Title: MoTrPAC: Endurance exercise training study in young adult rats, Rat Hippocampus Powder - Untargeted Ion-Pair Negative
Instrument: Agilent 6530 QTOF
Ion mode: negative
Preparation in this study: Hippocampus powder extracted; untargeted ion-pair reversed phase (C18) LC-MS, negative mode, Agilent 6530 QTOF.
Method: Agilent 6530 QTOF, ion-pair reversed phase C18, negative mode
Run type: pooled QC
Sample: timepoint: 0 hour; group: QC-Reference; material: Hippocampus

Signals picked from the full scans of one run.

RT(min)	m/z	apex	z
1.36	790.229	7.8e2	-
1.38	466.125	9.9e2	-
1.41	982.992	1.4e3	1
1.43	323.079	2.3e3	-
1.43	1079.941	8.2e2	-
1.44	689.210	1.6e3	-
1.44	647.162	1.6e3	-
1.44	242.080	1.5e3	-
1.44	788.182	1.3e3	-
1.44	872.275	8.9e2	-
1.44	425.145	7.3e2	-
1.46	649.081	1.4e3	-
1.46	296.135	1.3e3	-
1.46	852.210	1.3e3	-
1.46	951.182	1.2e3	-
1.46	830.227	1.1e3	-
1.46	279.073	1.0e3	-
1.46	413.121	8.4e2	-
1.46	418.135	7.5e2	-
1.46	179.056	7.2e2	-
1.48	255.133	1.6e3	-
1.48	261.979	1.2e3	-
1.48	78.960	1.1e3	-
1.48	854.130	8.6e2	-
1.48	462.136	7.5e2	-
1.49	222.015	8.5e2	-
1.49	826.126	8.4e2	-
1.49	965.998	7.3e2	-
1.51	464.097	1.6e3	-
1.51	198.075	1.5e3	-
1.51	506.146	1.4e3	-
1.51	116.073	1.2e3	-
1.51	486.078	1.1e3	-
1.51	993.229	1.1e3	-
1.51	995.144	9.1e2	-
1.53	116.072	1.4e3	-
1.53	848.111	1.0e3	-
1.53	1114.178	8.0e2	-
1.53	1031.179	7.8e2	-
1.53	971.246	7.4e2	-
1.54	669.144	1.9e3	1
1.54	810.159	1.6e3	-
1.54	1015.209	9.9e2	-
1.54	671.063	9.1e2	-
1.54	234.976	8.7e2	-
1.54	1033.097	7.6e2	-
1.54	383.057	7.3e2	-
1.54	562.068	7.3e2	-
1.56	810.166	1.9e3	-
1.56	832.144	1.4e3	-
1.56	605.116	1.4e3	-
1.56	768.115	1.4e3	-
1.56	588.149	1.3e3	-
1.56	1011.112	1.2e3	-
1.56	947.083	1.1e3	-
1.56	806.067	1.0e3	-
1.56	989.127	9.3e2	-
1.56	931.117	8.5e2	-
1.56	828.047	8.4e2	-
1.56	834.059	7.9e2	-
1.56	1196.094	7.8e2	-
1.58	140.012	2.3e3	-
1.58	627.097	2.1e3	-
1.58	281.031	1.4e3	-
1.58	242.082	9.6e2	-
1.58	953.098	8.5e2	-
1.58	850.029	8.0e2	-
1.58	1110.081	7.6e2	-
1.58	987.039	7.6e2	-
1.58	929.201	7.4e2	-
1.58	665.044	7.3e2	-
1.58	748.048	7.2e2	-
1.59	790.097	1.2e3	-
1.59	303.013	9.8e2	-
1.59	991.048	7.9e2	-
1.59	909.134	7.3e2	-
1.61	444.030	1.3e3	-
1.61	607.031	8.3e2	-
1.61	466.016	8.1e2	-
1.61	278.982	7.4e2	-
1.61	215.033	7.3e2	-
1.63	969.068	9.9e2	-
1.63	812.078	8.2e2	-
1.64	194.906	1.4e3	-
1.64	401.985	8.9e2	-
1.64	1155.976	7.6e2	-
1.66	644.982	9.8e2	-
1.66	134.894	7.3e2	-
1.68	114.935	1.2e3	-
1.68	243.063	1.2e3	-
1.68	577.950	8.1e2	-
1.73	641.980	7.9e2	-
1.73	476.972	7.4e2	-
1.76	955.976	1.3e3	-
1.76	395.062	1.2e3	-
1.76	61.989	1.0e3	-
1.76	652.021	8.2e2	-
1.76	634.043	7.9e2	-
1.76	863.951	7.5e2	-
1.78	319.077	1.9e3	-
1.78	477.066	1.7e3	-
1.78	375.134	1.5e3	-
1.78	559.069	1.4e3	-
1.78	512.027	1.3e3	-
1.78	476.059	1.2e3	-
1.78	491.014	8.9e2	-
1.78	1039.931	7.6e2	-
1.79	148.044	2.0e3	-
1.79	488.011	1.5e3	-
1.79	563.997	1.3e3	-
1.79	495.036	1.2e3	-
1.79	728.000	9.9e2	-
1.79	594.031	9.7e2	-
1.79	659.044	9.5e2	-
1.81	230.046	2.3e3	-
1.81	552.043	2.2e3	-
1.81	470.039	2.0e3	-
1.81	570.015	1.4e3	-
1.81	687.986	1.2e3	-
1.81	481.994	1.2e3	-
1.81	483.989	1.0e3	-
1.81	490.007	1.0e3	-
1.81	770.995	9.5e2	-
1.81	632.959	8.5e2	-
1.81	685.981	8.3e2	-
1.81	497.035	8.1e2	-
1.81	599.964	7.8e2	-
1.81	406.009	7.2e2	-
1.83	143.992	1.4e3	-
1.83	388.037	1.4e3	-
1.83	565.993	1.2e3	-
1.83	588.013	9.8e2	-
1.83	670.013	9.5e2	-
1.83	546.023	9.2e2	-
1.83	116.972	9.1e2	-
1.83	572.016	9.0e2	-
1.83	545.018	8.3e2	-
1.83	617.932	7.4e2	-
1.84	628.028	1.3e3	-
1.84	464.019	1.3e3	-
1.84	681.966	1.1e3	-
1.84	605.982	1.1e3	-
1.84	647.993	1.1e3	-
1.84	601.961	1.0e3	-
1.84	796.966	7.6e2	-
1.84	665.974	7.5e2	-
1.86	482.981	1.1e3	-
1.86	306.032	9.1e2	-
1.86	146.966	9.0e2	-
1.86	506.008	8.5e2	-
1.86	730.001	7.4e2	-
1.88	576.940	1.3e3	-
1.88	532.919	1.1e3	-
1.88	650.922	8.7e2	-
1.88	634.888	8.5e2	-
1.88	1052.948	7.6e2	-
1.89	498.983	1.5e3	-
1.89	206.011	1.1e3	-
1.89	558.963	9.3e2	-
1.89	581.971	9.2e2	-
1.89	606.985	8.4e2	-
1.91	392.964	9.9e2	-
1.91	476.964	9.5e2	-
1.91	734.922	7.2e2	-
1.93	658.945	1.3e3	-
1.93	790.885	8.0e2	-
1.94	480.985	2.1e3	-
1.94	587.002	1.4e3	-
1.94	814.936	1.3e3	-
1.94	778.993	9.7e2	-
1.94	550.886	8.6e2	-
1.96	621.000	2.1e3	-
1.96	632.888	1.3e3	-
1.96	674.942	1.3e3	-
1.96	616.920	1.1e3	-
1.96	135.031	8.0e2	-
1.98	720.976	2.3e3	-
1.98	703.001	1.2e3	-
1.98	632.961	1.2e3	-
1.98	518.950	8.8e2	-
1.98	838.945	7.8e2	-
1.98	735.930	7.6e2	-
1.98	794.887	7.5e2	-
1.98	672.942	7.5e2	-
1.98	782.927	7.2e2	-
1.99	580.986	2.2e3	-
1.99	656.959	1.9e3	-
1.99	505.001	1.6e3	-
1.99	532.927	1.5e3	-
1.99	796.961	1.5e3	-
1.99	632.954	1.4e3	-
1.99	614.923	1.2e3	-
1.99	59.015	1.1e3	-
1.99	600.958	1.0e3	-
1.99	398.982	9.6e2	-
1.99	816.925	9.6e2	-
1.99	734.911	9.0e2	-
1.99	534.918	8.8e2	-
1.99	832.921	8.6e2	-
1.99	762.961	8.4e2	-
1.99	785.001	8.2e2	-
1.99	754.937	8.1e2	-
1.99	741.954	7.8e2	-
1.99	639.974	7.6e2	-
1.99	718.893	7.2e2	-
2.01	538.999	2.2e3	-
2.01	562.988	2.1e3	-
2.01	574.952	1.7e3	-
2.01	662.987	1.5e3	-
2.01	592.937	1.5e3	-
2.01	604.975	1.2e3	-
2.01	510.932	1.1e3	-
2.01	716.946	1.1e3	-
2.01	564.984	1.0e3	-
2.01	774.925	9.8e2	-
2.01	682.959	9.1e2	-
2.01	572.949	9.1e2	-
2.01	896.931	8.8e2	-
2.01	514.953	8.1e2	-
2.03	714.957	1.9e3	-
2.03	474.968	1.8e3	-
2.03	696.985	1.3e3	-
2.03	698.938	1.2e3	-
2.03	299.006	1.1e3	-
2.03	696.925	1.1e3	-
2.03	836.920	1.0e3	-
2.03	552.885	9.0e2	-
2.03	674.949	8.7e2	-
2.03	796.899	7.5e2	-
2.03	560.986	7.4e2	-
2.04	638.973	2.7e3	-
2.04	558.968	1.7e3	1
2.04	640.969	1.6e3	-
2.04	680.963	1.5e3	-
2.04	422.997	1.5e3	-
2.04	234.976	1.4e3	-
2.04	614.986	1.1e3	-
2.04	416.978	1.0e3	-
2.04	818.934	8.9e2	-
2.04	709.021	8.5e2	-
2.04	898.924	8.4e2	-
2.04	854.922	8.0e2	-
2.06	545.016	2.7e3	-
2.06	217.003	2.2e3	-
2.06	516.954	1.9e3	-
2.06	627.017	1.5e3	-
2.06	598.958	1.5e3	-
2.06	698.951	8.7e2	-
2.06	610.909	8.7e2	-
2.06	636.879	8.2e2	-
2.06	690.910	7.4e2	-
2.08	381.009	1.5e3	-
2.08	756.941	1.5e3	-
2.08	722.971	1.3e3	-
2.08	644.988	1.2e3	-
2.08	802.976	9.6e2	-
2.08	596.952	9.6e2	-
2.08	622.000	7.6e2	-
2.09	636.978	1.1e3	-
2.11	524.046	1.3e3	-
2.11	420.058	1.1e3	-
2.11	715.969	9.4e2	-
2.13	535.998	1.2e3	-
2.13	460.015	1.0e3	-
2.13	563.092	1.0e3	-
2.14	442.042	1.3e3	-
2.14	622.114	8.2e2	-
2.16	333.144	1.4e3	-
2.16	1079.940	1.3e3	-
2.16	215.065	1.3e3	-
2.16	1155.975	1.3e3	-
2.16	1035.933	1.2e3	-
2.16	549.050	1.1e3	-
2.16	509.104	1.1e3	-
2.16	749.096	9.0e2	-
2.18	409.130	2.3e3	-
2.18	612.189	1.6e3	-
2.18	486.223	1.6e3	-
2.18	415.148	1.5e3	-
2.18	530.186	1.5e3	-
2.18	283.164	9.8e2	-
2.18	644.211	8.8e2	-
2.18	733.238	8.5e2	-
2.18	598.136	7.8e2	-
2.19	491.133	2.6e3	-
2.19	458.102	1.6e3	-
2.19	459.117	1.5e3	-
2.19	562.205	1.4e3	-
2.19	580.162	1.3e3	-
2.19	519.133	1.3e3	-
2.19	618.214	1.1e3	-
2.19	783.226	8.7e2	-
2.21	497.151	1.7e3	-
2.21	694.202	1.4e3	-
2.21	568.225	1.3e3	-
2.21	689.278	1.2e3	-
2.21	218.112	1.1e3	-
2.21	595.119	1.0e3	-
2.21	726.205	7.9e2	-
2.23	626.136	1.2e3	-
2.23	536.213	1.0e3	-
2.24	588.027	1.2e3	-
2.24	338.055	8.7e2	-
2.26	634.062	1.6e3	-
2.26	692.077	1.4e3	-
2.26	513.115	1.2e3	-
2.26	630.039	1.2e3	-
2.26	539.006	1.1e3	-
2.26	656.954	9.8e2	-
2.26	550.053	9.3e2	-
2.28	703.023	1.3e3	-
2.28	868.036	1.2e3	-
2.28	698.100	1.1e3	-
2.28	562.989	1.1e3	-
2.28	632.055	7.2e2	-
2.29	534.085	2.8e3	-
2.29	141.017	2.1e3	-
2.29	540.104	1.3e3	-
2.29	712.043	1.1e3	-
2.29	456.993	1.1e3	-
2.29	1039.942	7.3e2	-
2.31	528.069	1.6e3	-
2.31	424.137	1.3e3	-
2.31	603.056	1.0e3	-
2.31	763.148	1.0e3	-
2.31	629.046	8.8e2	-
2.31	939.110	8.6e2	-
2.33	552.060	2.1e3	-
2.33	453.193	1.5e3	-
2.33	616.092	1.5e3	-
2.33	377.121	1.1e3	-
2.33	288.077	1.1e3	-
2.33	476.075	8.3e2	-
2.34	541.128	2.8e3	1
2.34	459.126	2.3e3	-
2.34	699.115	2.1e3	-
2.34	99.926	1.7e3	-
2.34	599.143	1.6e3	-
2.34	117.929	1.5e3	-
2.34	688.182	1.5e3	-
2.34	446.066	1.4e3	-
2.34	771.297	1.2e3	-
2.34	670.214	1.2e3	-
2.34	505.086	1.2e3	-
2.34	464.038	1.1e3	-
2.34	620.222	1.1e3	-
2.34	376.099	1.1e3	-
2.34	606.179	1.0e3	-
2.34	775.197	1.0e3	-
2.34	619.114	9.8e2	-
2.34	729.241	9.5e2	-
2.34	774.099	8.9e2	-
2.36	694.206	2.8e3	-
2.36	289.184	2.7e3	-
2.36	676.233	2.7e3	-
2.36	524.266	2.7e3	-
2.36	365.169	2.5e3	-
2.36	583.299	2.5e3	-
2.36	536.220	2.1e3	-
2.36	549.216	2.1e3	-
2.36	595.339	2.1e3	-
2.36	570.142	2.1e3	-
2.36	215.066	1.9e3	-
2.36	606.270	1.8e3	-
2.36	607.290	1.7e3	-
2.36	631.218	1.7e3	-
2.36	700.224	1.7e3	-
2.36	658.163	1.4e3	-
2.36	782.228	1.4e3	-
2.36	402.159	1.4e3	-
2.36	218.111	1.4e3	-
2.36	847.284	1.4e3	-
2.36	787.135	1.3e3	-
2.36	681.148	1.2e3	-
2.36	783.111	1.2e3	-
2.36	563.167	1.2e3	-
2.36	371.187	1.1e3	-
2.36	620.121	1.1e3	-
2.36	535.197	1.1e3	-
2.36	676.135	1.0e3	-
2.36	645.170	1.0e3	-
2.36	583.148	9.7e2	-
2.36	869.147	9.0e2	-
2.38	671.323	2.8e3	-
2.38	530.198	2.8e3	-
2.38	665.304	2.5e3	-
2.38	612.201	2.5e3	-
2.38	618.221	2.4e3	-
2.38	561.171	2.3e3	-
2.38	742.397	1.8e3	-
2.38	682.253	1.8e3	-
2.38	677.341	1.7e3	-
2.38	643.175	1.7e3	-
2.38	130.088	1.7e3	-
2.38	747.307	1.6e3	-
2.38	765.279	1.6e3	1
2.38	681.143	1.5e3	-
2.38	576.159	1.5e3	-
2.38	702.293	1.4e3	-
2.38	853.301	1.4e3	-
